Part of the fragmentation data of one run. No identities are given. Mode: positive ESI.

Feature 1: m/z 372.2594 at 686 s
73.050 61
89.061 41
133.086 94
177.116 44
267.001 181
268.000 505
282.045 71
326.059 285
327.201 632
331.063 47
355.069 51
356.071 999
372.258 258

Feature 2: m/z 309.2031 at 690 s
165.092 249
193.154 181
200.870 81
221.026 85
221.091 213
221.154 999
221.186 85
235.145 97
245.139 95
251.098 186
254.869 188
263.108 155
263.135 543
272.881 304
291.078 114
291.098 81
291.132 135
309.201 330

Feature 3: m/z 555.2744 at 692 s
155.082 157
163.071 379
215.143 249
300.119 117
385.209 999
397.181 178
398.168 119
422.233 181
423.239 144
454.187 120
462.187 123
465.281 109
493.272 334
494.281 285
541.219 176
550.305 309
551.298 280
555.268 797

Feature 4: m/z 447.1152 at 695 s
147.065 79
149.062 50
202.107 146
203.112 109
246.136 137
247.138 154
285.182 50
326.981 43
340.998 64
341.015 159
342.022 148
343.015 999
431.088 182

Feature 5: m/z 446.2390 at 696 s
73.049 21
123.116 55
147.068 34
202.107 148
246.133 177
284.193 47
285.175 35
285.185 23
302.177 21
324.997 20
334.729 64
335.230 85
335.730 33
341.018 113
342.018 352
430.078 34
430.102 29
446.238 999

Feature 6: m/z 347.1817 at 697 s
102.092 133
152.146 83
184.169 100
188.122 65
189.124 259
231.035 41
242.134 99
256.155 113
270.171 999
286.159 108
301.043 70
301.176 105
311.197 71
319.136 48

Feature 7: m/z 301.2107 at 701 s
142.122 100
211.089 43
283.109 999
301.211 145

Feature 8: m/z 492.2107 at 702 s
70.067 86
202.078 43
263.136 999
310.113 71
327.131 127
328.104 73
438.260 42
483.252 44
492.207 118

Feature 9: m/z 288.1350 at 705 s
112.120 47
130.066 724
132.080 51
145.049 36
157.096 44
202.107 145
229.062 64
243.160 77
245.147 37
253.096 37
261.117 30
270.094 39
270.131 189
284.183 80
288.135 999

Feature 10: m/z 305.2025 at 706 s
123.115 367
143.095 172
145.051 198
193.138 545
202.109 999
203.115 196
215.116 240
223.824 317
227.143 142
246.132 294
251.190 155
265.159 239
271.834 222
284.194 128
293.193 130
302.197 605
303.198 152
305.201 981

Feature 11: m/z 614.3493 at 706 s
157.098 90
189.086 344
197.164 80
211.145 96
228.131 79
256.176 82
285.186 60
299.210 181
313.187 383
324.231 272
327.196 683
353.247 64
381.257 169
398.276 997
426.270 999
458.260 89
599.384 60
614.350 100

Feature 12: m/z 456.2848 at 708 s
196.095 296
215.117 44
246.140 46
283.107 109
305.161 57
314.038 51
323.169 54
326.652 137
392.021 93
410.027 209
410.177 81
411.221 999
456.284 344

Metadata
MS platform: TripleTOF 5600
Preparation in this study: Cell-free supernatant lyophilized, extracted with cold acetone, resuspended in water:acetonitrile 95:5. Phenyl-Hexyl nanoLC, TripleTOF 5600+ ESI positive, data-dependent acquisition.
Run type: pooled QC
Method: TripleTOF 5600+ positive, Phenyl-Hexyl nanoLC
Study: Untargeted Metabolomics of cell-free extracts from Aspergillus sydowii grown under low- and high-salt conditions
Repository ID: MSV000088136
